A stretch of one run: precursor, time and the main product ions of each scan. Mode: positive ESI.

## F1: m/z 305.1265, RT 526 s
strong (>30%): 79.053 232.910 233.072 236.933 250.908 259.082 260.841 266.930 273.093 277.094 289.124 303.112
medium (5-30%): 124.953 203.069 204.978 206.892 240.887 251.866

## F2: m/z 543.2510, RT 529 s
strong (>30%): 189.044 277.097 525.232
medium (5-30%): 81.033 93.069 97.067 123.081 151.076 156.068 158.035 193.122 219.137 233.073 321.124 333.149 449.195 497.228 526.233

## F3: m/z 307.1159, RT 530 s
strong (>30%): 307.116
medium (5-30%): 84.043 84.961 144.010 193.057 194.055 199.064 220.885 227.073 242.913 256.922 263.127 288.790 288.910 290.147 291.090
weak (<5%): 253.128 283.791

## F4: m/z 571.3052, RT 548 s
strong (>30%): 553.284 571.313
medium (5-30%): 497.226
weak (<5%): 70.065

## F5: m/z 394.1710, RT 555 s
strong (>30%): 95.047 111.042 125.059 126.063 127.035 141.052 142.060 155.068 156.076 170.092 171.061 185.076 200.101 214.116 243.120 257.139 287.143
medium (5-30%): 184.108

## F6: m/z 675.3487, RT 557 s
strong (>30%): 675.345
medium (5-30%): 625.874 650.702 662.827 668.188 668.250 668.979 669.281 670.188 670.736 671.485 671.615 671.914 672.901 672.942 673.009 673.511 673.791

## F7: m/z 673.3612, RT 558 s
strong (>30%): 673.358
medium (5-30%): 653.258 663.790 664.772 670.039 670.087 670.274 670.691 670.933 670.978 671.052 671.120 671.218 671.434 671.514 671.602 671.647 671.735

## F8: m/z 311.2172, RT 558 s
strong (>30%): 225.166 311.217
medium (5-30%): 138.062 167.111 179.067 189.046 192.080 197.131 218.971 225.071 232.887 232.972 237.110 246.881 251.123 251.152 275.917 293.100

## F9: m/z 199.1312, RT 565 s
strong (>30%): 120.953 181.053 199.132
medium (5-30%): 84.959 91.012 135.174 166.957 167.048 180.977 185.021

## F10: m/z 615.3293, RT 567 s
strong (>30%): 597.311 615.334
medium (5-30%): 541.251
weak (<5%): 183.115 451.771

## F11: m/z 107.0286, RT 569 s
strong (>30%): 74.931 77.018 107.030
medium (5-30%): 59.005

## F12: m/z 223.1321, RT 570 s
strong (>30%): 84.960 111.016 121.067 122.054 133.099 135.054 149.964 153.064 161.024 187.071 191.100 195.112
medium (5-30%): 74.997 84.981 135.076 164.874 187.102 205.963

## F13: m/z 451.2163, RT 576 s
strong (>30%): 421.206 449.198 451.217
medium (5-30%): 68.995 103.054 133.066 246.991 326.283 419.222
weak (<5%): 79.059 242.089 291.138 300.167 372.909 395.167 400.984 422.206 435.323

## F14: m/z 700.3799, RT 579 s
strong (>30%): 700.382
medium (5-30%): 606.978 657.308 659.192 668.530 671.217 690.193 693.831 695.759 696.019 696.117 696.942 697.097 697.136 698.631 698.700 698.788 698.863

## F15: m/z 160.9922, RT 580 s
strong (>30%): 68.981 85.013 117.002 160.993
medium (5-30%): 83.006 84.961 86.015 87.077 103.014 109.024 110.989 114.957 116.972 129.002

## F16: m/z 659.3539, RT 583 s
strong (>30%): 641.337 659.360
medium (5-30%): 95.048 111.040 179.105 263.164 307.145 411.253 585.279 642.335
weak (<5%): 81.034 83.049 93.069 149.094 167.109 507.285 531.294 595.329

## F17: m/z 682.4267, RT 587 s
strong (>30%): 682.425
medium (5-30%): 661.950 676.004 676.620 677.561 678.424 678.498 678.544 678.686 678.986 680.206 680.301 680.592 680.797 680.874
weak (<5%): 651.753 677.402 679.650

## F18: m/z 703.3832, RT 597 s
strong (>30%): 685.364 703.391
medium (5-30%): 81.035 101.059 219.138 239.134 629.307
weak (<5%): 95.087 108.086 185.109 215.118 241.148 368.233 377.216 612.380 639.348

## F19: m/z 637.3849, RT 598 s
strong (>30%): 637.384
medium (5-30%): 631.192 631.318 632.879 633.491 634.097 634.425 634.549 634.635 634.755 635.160 635.238 635.486 635.580 635.629 635.748 635.825 635.879

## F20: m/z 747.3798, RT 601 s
strong (>30%): 747.377
medium (5-30%): 745.219 745.656 745.731 745.796
weak (<5%): 681.500 731.922 736.135 736.754 738.086 739.629 740.235 741.834 741.948 743.231 744.942 745.140 745.324

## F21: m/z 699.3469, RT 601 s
strong (>30%): 699.346
medium (5-30%): 694.437 695.942 696.042 697.634 697.723
weak (<5%): 441.281 633.110 677.217 692.873 693.115 695.067 695.552 696.221 696.302 696.517 696.896 697.492

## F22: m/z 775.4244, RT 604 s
strong (>30%): 775.431
medium (5-30%): 769.560 770.229 772.205 773.023 773.107 773.672
weak (<5%): 624.827 721.994 736.969 758.914 766.911 768.934 769.489 771.942 772.671 772.860 773.839

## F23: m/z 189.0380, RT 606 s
strong (>30%): 84.957 138.970 152.456 172.930
medium (5-30%): 83.365 86.413 93.377
weak (<5%): 152.486

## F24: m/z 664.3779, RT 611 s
strong (>30%): 664.386
medium (5-30%): 657.705 659.373 660.605 660.794 660.874 662.157 662.303 662.424 662.633
weak (<5%): 437.235 560.228 642.239 653.835 660.428 661.342 661.515 661.878

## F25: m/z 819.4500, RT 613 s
strong (>30%): 819.450
medium (5-30%): 752.874 788.337 792.329 810.395 815.173 815.243 815.644 815.796 816.235 816.320 816.691 817.055 817.347 817.569 817.612 817.700 817.874

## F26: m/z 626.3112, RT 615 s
strong (>30%): 626.309
medium (5-30%): 624.769
weak (<5%): 587.765 618.916 620.673 622.268 622.567 623.454 623.537 623.790 623.841 624.128 624.193 624.341 624.376 624.425 624.686 624.733

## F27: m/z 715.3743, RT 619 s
strong (>30%): 715.373
medium (5-30%): 713.022 713.150 713.214 713.437 713.606
weak (<5%): 618.812 636.702 699.126 705.114 706.549 710.590 712.233 712.390 712.483 712.937 713.375 713.785

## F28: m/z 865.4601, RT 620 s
strong (>30%): 865.466
medium (5-30%): 819.856 840.931 858.158 861.453 861.512 861.697 862.426 862.530 862.688 862.798 862.912 863.064 863.141 863.654 863.806 863.847 863.960

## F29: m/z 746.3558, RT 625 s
strong (>30%): 741.131 742.529 742.608 742.766 742.906 742.985 743.105 743.224 743.268 743.768 743.878 743.967 744.064 744.170 744.380 744.615 744.733 744.852

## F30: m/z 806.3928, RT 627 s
strong (>30%): 789.435 804.021 804.456 804.724 804.785 804.856
medium (5-30%): 782.170 784.308 786.162 790.011 798.113 803.191 803.344 803.428 803.567 803.688 803.810 804.378

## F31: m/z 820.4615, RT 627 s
strong (>30%): 820.459
medium (5-30%): 724.461 741.913 742.698 766.495 773.293 798.635 809.782 815.982 816.327 817.774 818.004 818.261 818.889
weak (<5%): 731.921 770.263 809.556 818.580

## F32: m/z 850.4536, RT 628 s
strong (>30%): 850.454
medium (5-30%): 848.642
weak (<5%): 133.067 513.889 632.018 748.499 778.345 778.773 779.223 791.321 813.560 818.499 834.350 842.536 846.832 847.595 847.732 848.334

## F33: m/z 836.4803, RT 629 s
strong (>30%): 836.480
medium (5-30%): 769.539 834.907
weak (<5%): 627.631 769.341 776.906 779.465 792.931 818.274 825.475 829.583 832.631 833.305 833.456 833.516 833.944 834.571 834.809

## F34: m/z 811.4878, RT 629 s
strong (>30%): 811.490
medium (5-30%): 809.584 809.959
weak (<5%): 555.746 767.460 770.454 775.528 786.482 791.942 799.783 802.675 803.874 804.578 807.226 807.685 808.400 808.447 808.908

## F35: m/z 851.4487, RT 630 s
strong (>30%): 851.450
medium (5-30%): 599.827 699.516 764.336 822.834 843.623 845.324 848.087 848.398 848.802 849.010 849.143 849.334 849.427 849.462 849.663 849.798 849.852

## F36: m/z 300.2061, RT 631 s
strong (>30%): 300.206
medium (5-30%): 291.201 291.701
weak (<5%): 100.113 126.094 129.050 164.103 219.159 262.059 264.152 282.190

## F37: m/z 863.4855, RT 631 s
strong (>30%): 863.482
medium (5-30%): 861.483 861.958
weak (<5%): 806.817 815.973 832.905 835.973 846.775 854.585 856.661 857.072 857.858 860.071 860.156 860.696 861.181 861.670 861.738

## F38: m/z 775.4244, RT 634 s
strong (>30%): 775.421
medium (5-30%): 773.010 773.684
weak (<5%): 340.997 718.623 744.765 769.656 770.451 772.019 772.407 772.789 772.876 773.090 773.255 773.316 773.472 773.594 773.824

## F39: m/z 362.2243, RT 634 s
strong (>30%): 362.226
medium (5-30%): 243.149
weak (<5%): 60.035 133.083 177.103 199.123 202.133 246.975 335.197 344.201

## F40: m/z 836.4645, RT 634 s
strong (>30%): 836.462
medium (5-30%): 779.752 828.273 832.476 832.807 832.909 833.375 833.436 834.031 834.090 834.180 834.477 834.565 834.860 834.913
weak (<5%): 831.898 833.925 834.715

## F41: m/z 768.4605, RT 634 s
strong (>30%): 768.460
medium (5-30%): 765.655 765.958 766.422 766.544 766.930
weak (<5%): 405.226 747.018 759.711 762.694 764.560 764.702 764.918 765.342 765.420 765.896 766.370 766.811

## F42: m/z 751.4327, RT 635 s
strong (>30%): 751.433
medium (5-30%): 745.843 746.837 747.705 747.862 748.398 748.994 749.132 749.181 749.366 749.844 749.890
weak (<5%): 736.953 747.384 748.039 748.106 748.294 748.744

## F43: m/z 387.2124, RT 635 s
strong (>30%): 387.213
medium (5-30%): 373.215 373.717
weak (<5%): 158.072 177.109 276.148

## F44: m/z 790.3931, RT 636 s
strong (>30%): 790.394
medium (5-30%): 739.354 751.428 767.821 768.094 772.584 777.287 777.508 781.425 783.590 783.875 787.338 787.524 787.798 788.036 788.248 788.353 788.550

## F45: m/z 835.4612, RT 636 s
strong (>30%): 835.460
medium (5-30%): 685.612 765.286 766.869 795.971 808.333 825.590 827.852 829.524 832.364 833.240
weak (<5%): 733.176 827.536 829.767 831.428 832.842 832.948 833.791

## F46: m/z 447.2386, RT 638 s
strong (>30%): 447.237
weak (<5%): 133.086 259.077 407.715 425.725 439.252 439.753

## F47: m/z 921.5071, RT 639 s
strong (>30%): 921.504
medium (5-30%): 919.705
weak (<5%): 678.684 789.451 806.623 876.683 890.126 900.720 905.103 907.483 911.823 912.473 912.921 915.312 916.606 917.136 919.349 919.990

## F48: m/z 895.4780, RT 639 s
strong (>30%): 895.477
medium (5-30%): 888.609 893.593 893.943
weak (<5%): 734.434 792.440 799.820 804.858 855.453 882.922 889.294 891.588 891.715 892.183 892.348 893.209 893.253 893.819

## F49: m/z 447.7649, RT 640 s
strong (>30%): 447.761
weak (<5%): 90.064 131.081 147.100 155.068 188.102 333.167 425.231 439.256 439.756 443.774

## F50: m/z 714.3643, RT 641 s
strong (>30%): 714.361
medium (5-30%): 704.285 710.662 711.031 711.096 711.520 711.569 711.704 711.783 712.084 712.782
weak (<5%): 702.044 705.544 707.686 710.616 710.992 711.273 711.391

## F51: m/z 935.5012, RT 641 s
strong (>30%): 935.502
medium (5-30%): 847.206 892.834 914.405 917.791 931.366 932.101 932.408 932.823 932.921 933.284 933.424 933.540 933.624 933.682 933.754 933.798 933.844

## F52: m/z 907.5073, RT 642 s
strong (>30%): 907.510
medium (5-30%): 904.153
weak (<5%): 133.063 521.969 647.263 708.778 794.445 873.497 878.427 896.696 899.820 903.045 904.551 904.670 904.950 905.144 905.248 905.323

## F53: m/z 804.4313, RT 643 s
strong (>30%): 804.435
medium (5-30%): 790.835 795.610 797.671 799.642 800.202 800.441 800.540 800.612 800.991 801.587 801.741 801.897 802.015 802.102 802.266 802.328 802.903

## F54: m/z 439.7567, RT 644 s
strong (>30%): 439.756
medium (5-30%): 89.061 133.086 434.975
weak (<5%): 221.138 232.127 255.140 276.151 350.190 385.239 423.237 435.752

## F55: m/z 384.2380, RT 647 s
strong (>30%): 384.234
medium (5-30%): 177.118 287.176
weak (<5%): 89.058 264.148 288.311 379.805

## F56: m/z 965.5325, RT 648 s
strong (>30%): 965.534
medium (5-30%): 963.777
weak (<5%): 625.081 661.622 871.436 878.217 916.844 917.157 934.988 952.965 958.463 961.897 962.684 962.847 963.067 963.167 963.871 963.956

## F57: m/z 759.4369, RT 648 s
strong (>30%): 759.435
medium (5-30%): 757.475
weak (<5%): 707.946 719.201 740.437 741.901 744.618 746.901 750.064 752.657 755.171 755.353 755.482 755.784 756.690 756.784 757.036 757.638

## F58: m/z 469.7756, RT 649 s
strong (>30%): 469.779
medium (5-30%): 461.267
weak (<5%): 87.044 133.087 232.131 349.164 364.230 411.126 461.777 467.940

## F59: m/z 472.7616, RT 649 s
strong (>30%): 472.762
weak (<5%): 343.208 385.193 470.356

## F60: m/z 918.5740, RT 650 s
strong (>30%): 918.580
medium (5-30%): 853.818 864.724 887.066 910.729 911.908 913.331 915.531 916.341
weak (<5%): 780.983 816.525 869.470 886.387 911.111 913.714 915.628 915.839 916.996

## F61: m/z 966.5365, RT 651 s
strong (>30%): 966.536
medium (5-30%): 963.983 964.182 964.381 964.424 964.559 964.737 964.896 964.984
weak (<5%): 833.667 839.615 895.675 930.370 957.870 958.596 961.466 963.073 963.395

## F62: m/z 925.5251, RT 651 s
strong (>30%): 925.526
medium (5-30%): 920.458 922.533 923.269 923.487 923.767 923.912
weak (<5%): 798.232 871.679 899.663 911.033 911.590 917.555 919.548 919.875 921.628 922.804 923.010

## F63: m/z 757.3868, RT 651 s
strong (>30%): 757.386
medium (5-30%): 751.939 755.350 755.844
weak (<5%): 745.122 751.531 753.207 753.341 754.152 754.249 754.587 754.753 754.848 754.925 755.113 755.277 755.580 755.774

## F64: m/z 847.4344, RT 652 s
strong (>30%): 793.967 795.814 804.923 819.023 829.654 833.964 834.860 835.275 838.441 839.081 840.016 841.129 841.349 844.172 844.723 845.456 845.538 845.902

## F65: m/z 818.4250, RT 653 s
strong (>30%): 734.823 758.211 788.761 791.068 792.940 793.228 793.680 799.461 800.235 813.137 813.886 814.008 814.628 815.114 815.347 815.856 816.443 816.712

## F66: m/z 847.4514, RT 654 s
strong (>30%): 847.449
medium (5-30%): 788.617 798.346 819.836 833.307 837.816 838.078 840.275 840.527 842.887 842.979 843.863 844.031 844.591 844.849 844.987 845.349 845.912

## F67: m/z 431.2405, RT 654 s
strong (>30%): 431.240
medium (5-30%): 417.243
weak (<5%): 73.029 133.083 395.232 396.857 399.078 400.090 417.742 428.409

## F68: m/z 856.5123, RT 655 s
strong (>30%): 856.512
medium (5-30%): 854.690 854.869 854.929 855.004
weak (<5%): 732.608 814.835 847.252 851.123 851.406 852.757 852.983 854.077 854.124 854.213 854.279 854.566 854.659

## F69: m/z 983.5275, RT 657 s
strong (>30%): 983.528
medium (5-30%): 980.932 981.904 982.024
weak (<5%): 269.151 744.229 810.515 867.002 868.514 899.763 972.470 977.396 980.463 980.571 981.248 981.296 981.777 981.828

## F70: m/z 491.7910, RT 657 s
strong (>30%): 491.790
medium (5-30%): 483.282
weak (<5%): 89.060 133.084 188.107 298.165 306.151 328.670 410.252 469.250 479.456 483.785

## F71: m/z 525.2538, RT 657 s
strong (>30%): 525.257
medium (5-30%): 502.251 502.761
weak (<5%): 157.082 516.611 519.521 519.612 520.633

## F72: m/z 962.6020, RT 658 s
strong (>30%): 962.604
medium (5-30%): 958.782 959.182 960.797 961.089
weak (<5%): 771.363 786.708 813.671 833.145 876.997 934.732 944.778 946.388 959.063 959.403 960.098 960.253 960.989

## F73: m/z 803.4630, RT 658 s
strong (>30%): 803.461
medium (5-30%): 795.855 795.979 800.388 800.742 801.536 801.592 801.693
weak (<5%): 758.213 765.942 770.116 785.878 789.298 800.108 800.971 801.156 801.352 801.902

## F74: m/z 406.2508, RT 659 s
strong (>30%): 406.248
weak (<5%): 133.083 147.904 177.124 188.970 375.039

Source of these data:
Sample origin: Mus musculus
Mass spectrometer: 6545 Q-TOF LC/MS
Extract: chloroform-methanol-water (1:3:1)
Material: bronchoalveolar lavage fluid
Latitude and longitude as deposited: 40.00 N, 83.02 W
Treatment: LPS ARDS plus IL10 engineered EVs
Health: ARDS model
Dataset: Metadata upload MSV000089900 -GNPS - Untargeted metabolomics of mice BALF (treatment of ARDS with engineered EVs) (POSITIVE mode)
